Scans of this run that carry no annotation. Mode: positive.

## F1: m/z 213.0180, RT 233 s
LARGE: 84.9603 88.9531 143.9968. MEDIUM: 88.0764 102.9719 106.9646 125.9877 129.9807 147.9917. SMALL: 81.0710 95.0870 96.0414 120.9822 124.9755 195.1247 195.1405.

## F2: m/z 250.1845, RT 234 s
LARGE: 146.0600 176.0706 194.0812. MEDIUM: 118.0654 147.0633 195.0849. SMALL: 57.0708 147.0443 149.0591 177.0554 177.0731.

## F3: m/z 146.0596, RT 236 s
LARGE: 121.9664 123.9645. MEDIUM: 62.9299 64.9280. SMALL: 103.9572 105.9554 118.0667 122.9698 146.0601.

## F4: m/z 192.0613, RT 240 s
LARGE: 128.0193. MEDIUM: 100.0247 110.0102 129.0221 130.0184 146.0297 146.0600. SMALL: 59.0500 68.9830 82.0144 86.9942 101.0266 105.0036 118.0351 147.0310 151.0354 162.0547 166.9817 176.0710.

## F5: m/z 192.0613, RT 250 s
LARGE: 128.0194. MEDIUM: 100.0248 110.0090 129.0221 130.0168 146.0299. SMALL: 59.0500 68.9836 82.0145 86.9942 105.0037 112.0077 118.0352 146.0601 147.0314 148.0292 151.0359 166.9819.

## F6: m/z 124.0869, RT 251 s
LARGE: 122.0967 124.0871. MEDIUM: 79.0193 84.9612 88.0247. SMALL: 56.9659 65.0232 79.0344 79.0556 80.0505 81.0713 83.0615 96.0458 100.0271 102.9717 106.0661.

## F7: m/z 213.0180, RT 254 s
LARGE: 84.9603 88.9532 143.9967. MEDIUM: 88.0762 102.9715 106.9646 125.9880 129.9810 147.9897. SMALL: 74.0978 105.9045 107.8774 107.9696 120.9820 125.9791.

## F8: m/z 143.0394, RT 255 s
LARGE: 121.9664. MEDIUM: 62.9299 79.0185 88.0237. SMALL: 56.9656 59.0612 70.0140 84.9603 103.9572 120.0253 131.9636.

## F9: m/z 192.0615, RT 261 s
LARGE: 128.0194. MEDIUM: 100.0248 110.0090 129.0222 130.0184 146.0298. SMALL: 59.0500 68.9837 82.0144 86.9943 105.0038 118.0353 146.0602 147.0312 148.0294 151.0358 166.9813.

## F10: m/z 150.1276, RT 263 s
LARGE: 89.0603 100.0248 128.0194 150.1278. MEDIUM: 82.0145 86.9933 105.0038 110.0105 118.0366 129.0223 134.0604 146.0298. SMALL: 68.9836 73.0662 87.0455 88.0405 101.0263 123.0154.

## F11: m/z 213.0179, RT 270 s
LARGE: 84.9604 88.9532 143.9968. MEDIUM: 88.0764 102.9719 106.9646 125.9880 147.9916. SMALL: 59.0503 76.1027 95.0868 120.9821 129.9808 162.0106 166.0036 171.1508 177.1291 195.1410 203.8965.

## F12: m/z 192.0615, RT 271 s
LARGE: 128.0194. MEDIUM: 100.0248 110.0103 129.0221 130.0168 146.0298. SMALL: 59.0500 68.9837 82.0145 86.9943 101.0259 105.0048 111.0099 118.0351 147.0309 148.0294 151.0355 166.9814.

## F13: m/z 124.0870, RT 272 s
LARGE: 122.0966 124.0871. MEDIUM: 79.0185 88.0246. SMALL: 56.9659 70.0138 80.0506 81.0157 81.0713 83.0616 84.9612 96.0460 100.0259 106.0665.

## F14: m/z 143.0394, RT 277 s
LARGE: 121.9664. MEDIUM: 62.9299 79.0186 88.0237. SMALL: 56.9656 59.0612 84.9603 103.9573 120.0238.

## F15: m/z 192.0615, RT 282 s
LARGE: 128.0194. MEDIUM: 100.0249 110.0104 129.0222 130.0169 146.0298. SMALL: 59.0500 68.9836 82.0145 86.9943 105.0037 118.0351 147.0310 148.0273 151.0359 166.9816.

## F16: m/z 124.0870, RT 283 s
LARGE: 122.0967 124.0872. MEDIUM: 79.0185 88.0247. SMALL: 52.0229 56.9660 70.0138 83.0619 84.9611 96.0456 106.0665 107.0716.

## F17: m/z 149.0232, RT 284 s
LARGE: 123.9647 128.0195. MEDIUM: 64.9281 89.0603 100.0250 105.0037 146.0301 149.0235. SMALL: 59.0503 73.0662 82.0152 86.9943 87.0453 105.9555 110.0105 118.0364 124.9695 146.9822.

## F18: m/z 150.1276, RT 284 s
LARGE: 89.0603 100.0249 128.0195 150.1278. MEDIUM: 82.0153 86.9943 105.0037 110.0104 118.0353 129.0221 134.0603 146.0318. SMALL: 59.0503 68.9836 73.0660 101.0266 123.0155 147.0332.

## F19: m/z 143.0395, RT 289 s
LARGE: 121.9664. MEDIUM: 62.9299 79.0186 88.0238. SMALL: 59.0613 70.0140 103.9572 120.0240.

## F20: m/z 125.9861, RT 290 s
LARGE: 124.0886. MEDIUM: 81.0713 84.9603 124.0777. SMALL: 58.0663 92.1173 124.0408.

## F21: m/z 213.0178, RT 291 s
LARGE: 84.9604 88.9532. MEDIUM: 88.0765 102.9717 106.9647 125.9879 143.9972 147.9916. SMALL: 89.0608 108.9811 129.9809 135.1178 195.1409.

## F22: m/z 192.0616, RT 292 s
LARGE: 128.0195. MEDIUM: 100.0249 110.0104 129.0222 130.0185 146.0299. SMALL: 59.0500 68.9836 82.0145 86.9943 105.0038 118.0353 147.0310 148.0292 151.0356 166.9814.

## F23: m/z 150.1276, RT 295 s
LARGE: 89.0603 100.0248 128.0194 150.1278. MEDIUM: 82.0145 86.9934 105.0037 110.0090 118.0352 129.0220 134.0618 146.0299. SMALL: 68.9835 73.0659 101.0268 123.0154 124.9696.

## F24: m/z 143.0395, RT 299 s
LARGE: 121.9664. MEDIUM: 62.9299 79.0186 88.0238. SMALL: 59.0613 70.0134 84.9603 103.9560 120.0239.

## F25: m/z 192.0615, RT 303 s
LARGE: 128.0194. MEDIUM: 100.0248 110.0103 129.0223 130.0168 146.0298. SMALL: 59.0500 68.9836 82.0144 86.9943 102.0227 105.0037 118.0352 147.0309 151.0358 166.9839.

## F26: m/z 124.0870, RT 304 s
LARGE: 122.0967 124.0871. MEDIUM: 79.0186 84.9613 88.0238. SMALL: 56.9659 81.0712 83.0617 106.0668.

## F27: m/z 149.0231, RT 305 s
LARGE: 123.9646 128.0194. MEDIUM: 64.9280 89.0602 100.0247 146.0317 149.0232. SMALL: 59.0504 68.9832 73.0659 82.0152 86.9943 105.0039 105.9554 110.0103 118.0363 124.9692 124.9776 134.0617 146.9818 147.0928.

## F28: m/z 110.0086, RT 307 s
LARGE: 108.0812. MEDIUM: 67.0553 69.0460 70.0661.

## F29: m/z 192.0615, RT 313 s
LARGE: 128.0194. MEDIUM: 100.0249 110.0103 129.0221 130.0185 146.0299. SMALL: 59.0500 68.9836 82.0145 86.9943 105.0049 112.0080 118.0352 147.0314 148.0294 151.0356 166.9817.

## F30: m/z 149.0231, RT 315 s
LARGE: 123.9646 128.0194. MEDIUM: 64.9281 89.0604 100.0259 146.0301 149.0234. SMALL: 59.0505 73.0661 82.0153 86.9934 105.0037 105.9543 110.0103 118.0352 124.9694 146.9823.

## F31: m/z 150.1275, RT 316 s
LARGE: 89.0603 100.0248 128.0194 150.1278. MEDIUM: 82.0145 86.9933 105.0037 110.0090 118.0352 129.0206 134.0602 146.0298. SMALL: 68.9835 73.0660 123.0150 147.0321.

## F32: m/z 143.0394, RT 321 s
LARGE: 121.9664. MEDIUM: 62.9299 79.0186 88.0238. SMALL: 59.0613 103.9572 120.0252.

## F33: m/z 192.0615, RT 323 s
LARGE: 128.0195. MEDIUM: 100.0249 110.0090 129.0222 130.0168 146.0299. SMALL: 59.0500 68.9830 82.0153 86.9943 105.0037 118.0353 147.0312 148.0274 151.0357 166.9814.

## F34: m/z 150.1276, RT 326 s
LARGE: 89.0603 100.0248 128.0194 150.1278. MEDIUM: 68.9835 82.0144 86.9943 105.0048 110.0102 118.0352 129.0223 134.0602 146.0298. SMALL: 59.0503 73.0658 101.0262 123.0151 124.9692 126.9763.

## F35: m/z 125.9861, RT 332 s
LARGE: 124.0871. MEDIUM: 84.9611 124.0779. SMALL: 58.0665 67.8803 79.9005 81.0713 83.0617 84.9564 124.0407.

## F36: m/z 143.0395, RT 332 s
LARGE: 121.9664. MEDIUM: 62.9299 79.0186 88.0237. SMALL: 59.0617 70.0134 103.9573 120.0239.

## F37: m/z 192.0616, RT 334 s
LARGE: 128.0194. MEDIUM: 100.0248 110.0103 129.0222 130.0184 146.0298. SMALL: 59.0500 68.9836 82.0144 86.9943 101.0256 105.0036 118.0353 147.0330 148.0293 151.0355 166.9816.

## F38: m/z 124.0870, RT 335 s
LARGE: 122.0966 124.0871. MEDIUM: 79.0185 88.0239. SMALL: 56.9659 70.0136 83.0617 84.9612 96.0457 97.0297 106.0664 114.8760.

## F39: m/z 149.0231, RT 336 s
LARGE: 123.9646 128.0194. MEDIUM: 64.9280 89.0602 100.0248 146.0301 149.0234. SMALL: 73.0661 82.0151 86.9935 105.0038 105.9554 110.0102 118.0351 124.9691 146.9824.

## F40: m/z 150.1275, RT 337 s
LARGE: 89.0603 100.0249 128.0195 150.1278. MEDIUM: 82.0153 86.9943 105.0049 110.0104 118.0351 134.0601 146.0299. SMALL: 59.0504 68.9836 73.0659 101.0266 123.0158 129.0221.

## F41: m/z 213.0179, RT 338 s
LARGE: 84.9604 88.0772 88.9532 143.9969. MEDIUM: 102.9719 106.9648 125.9880 129.9804 147.9903. SMALL: 124.9741 195.1413.

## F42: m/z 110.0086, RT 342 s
LARGE: 108.0824. MEDIUM: 69.0460 70.0662 84.0456.

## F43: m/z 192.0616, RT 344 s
LARGE: 128.0194. MEDIUM: 100.0249 110.0103 129.0221 130.0168 146.0298. SMALL: 59.0500 68.9836 82.0153 86.9943 101.0268 102.0224 105.0049 118.0352 147.0331 148.0294 151.0355 166.9816.

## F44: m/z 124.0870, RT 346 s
LARGE: 122.0967 124.0871. MEDIUM: 79.0186 88.0239. SMALL: 56.9661 70.0139 83.0617 84.9612 96.0455 97.0295 100.0260 106.0666.

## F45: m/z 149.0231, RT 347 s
LARGE: 123.9645 128.0194. MEDIUM: 64.9281 89.0603 100.0248 146.0299. SMALL: 73.0662 82.0151 86.9942 87.0451 105.0037 105.9553 110.0103 118.0354 124.9693 146.9803 149.0232.

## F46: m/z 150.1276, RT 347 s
LARGE: 89.0603 100.0249 128.0195 150.1278. MEDIUM: 82.0145 86.9943 105.0037 110.0104 118.0355 129.0224 134.0602 146.0299. SMALL: 68.9836 73.0660 87.0454 123.0155 123.9658 124.9689 135.1050 147.0322 148.1140.

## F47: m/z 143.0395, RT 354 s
LARGE: 121.9664. MEDIUM: 62.9299 79.0186 88.0238. SMALL: 59.0613 70.0133 80.9413 103.9572 120.0240.

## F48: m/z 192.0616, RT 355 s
LARGE: 128.0194. MEDIUM: 100.0249 110.0104 129.0223 130.0186 146.0299. SMALL: 59.0500 68.9830 82.0153 86.9943 105.0037 118.0367 147.0332 148.0294 151.0355 166.9837.

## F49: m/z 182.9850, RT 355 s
LARGE: 84.9604 113.9641. MEDIUM: 98.9847 102.9709 125.9878 127.0172 131.9744 141.9588 143.9969 159.9691. SMALL: 56.9434 56.9661 72.9386 90.9490 97.9702 120.9821 123.0819 154.9923 155.0489 162.0087.

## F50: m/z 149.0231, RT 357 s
LARGE: 123.9646 128.0195. MEDIUM: 64.9281 89.0603 100.0259 146.0319 149.0236. SMALL: 73.0662 82.0152 86.9943 105.0038 105.9554 110.0103 118.0367 124.9693 146.9824.

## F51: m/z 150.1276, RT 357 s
LARGE: 89.0604 100.0248 128.0195 150.1279. MEDIUM: 82.0145 86.9934 105.0038 110.0104 118.0353 129.0209 134.0601 146.0300. SMALL: 68.9836 73.0661 92.1162 106.0057 123.0157.

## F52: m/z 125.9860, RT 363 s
LARGE: 124.0872. MEDIUM: 84.9603 124.0779. SMALL: 79.0553 81.0712 82.0658 83.0613 89.0878 92.1151 109.0663 120.9953 124.0401.

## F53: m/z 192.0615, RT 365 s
LARGE: 128.0193. MEDIUM: 100.0248 110.0103 129.0221 130.0184 146.0297. SMALL: 59.0500 68.9836 82.0144 86.9943 105.0037 118.0351 147.0329 148.0294 151.0353 166.9814.

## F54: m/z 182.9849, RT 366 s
LARGE: 84.9604 113.9641. MEDIUM: 98.9848 102.9708 125.9868 127.0173 131.9746 141.9604 143.9969 159.9697. SMALL: 56.9434 60.9589 72.9386 90.9491 97.9702 99.0455 120.9825 123.0818 155.0484 162.0095.

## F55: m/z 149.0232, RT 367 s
LARGE: 123.9646 128.0195. MEDIUM: 64.9281 89.0604 100.0248 146.0299. SMALL: 82.0152 86.9943 87.0452 105.0037 105.9554 110.0104 118.0366 124.9694 146.9823 149.0252.

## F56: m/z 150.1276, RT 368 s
LARGE: 89.0604 100.0249 128.0194 150.1278. MEDIUM: 82.0147 86.9943 105.0038 110.0091 118.0354 129.0221 134.0603 146.0298. SMALL: 68.9835 101.0264 123.0157 123.9652.

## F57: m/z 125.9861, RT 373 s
LARGE: 124.0872. MEDIUM: 84.9612 124.0779. SMALL: 58.0663 81.0460 81.0710 82.0669 124.0407.

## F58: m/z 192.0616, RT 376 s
LARGE: 128.0193. MEDIUM: 100.0248 110.0103 129.0221 130.0184 146.0297. SMALL: 59.0500 68.9836 82.0152 86.9943 101.0268 105.0036 118.0352 147.0308 148.0292 151.0352 166.9838.

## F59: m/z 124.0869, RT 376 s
LARGE: 122.0968 124.0872. MEDIUM: 79.0186 88.0239. SMALL: 56.9662 83.0617 84.9609 96.0459 97.0295 106.0662.

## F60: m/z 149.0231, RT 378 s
LARGE: 123.9646 128.0195. MEDIUM: 64.9281 89.0603 100.0249 146.0319. SMALL: 73.0660 82.0155 86.9943 105.0049 105.9555 110.0103 118.0354 124.9694 146.9804 149.0234.

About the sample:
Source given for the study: Law enforcement seizures, Powder
Preparation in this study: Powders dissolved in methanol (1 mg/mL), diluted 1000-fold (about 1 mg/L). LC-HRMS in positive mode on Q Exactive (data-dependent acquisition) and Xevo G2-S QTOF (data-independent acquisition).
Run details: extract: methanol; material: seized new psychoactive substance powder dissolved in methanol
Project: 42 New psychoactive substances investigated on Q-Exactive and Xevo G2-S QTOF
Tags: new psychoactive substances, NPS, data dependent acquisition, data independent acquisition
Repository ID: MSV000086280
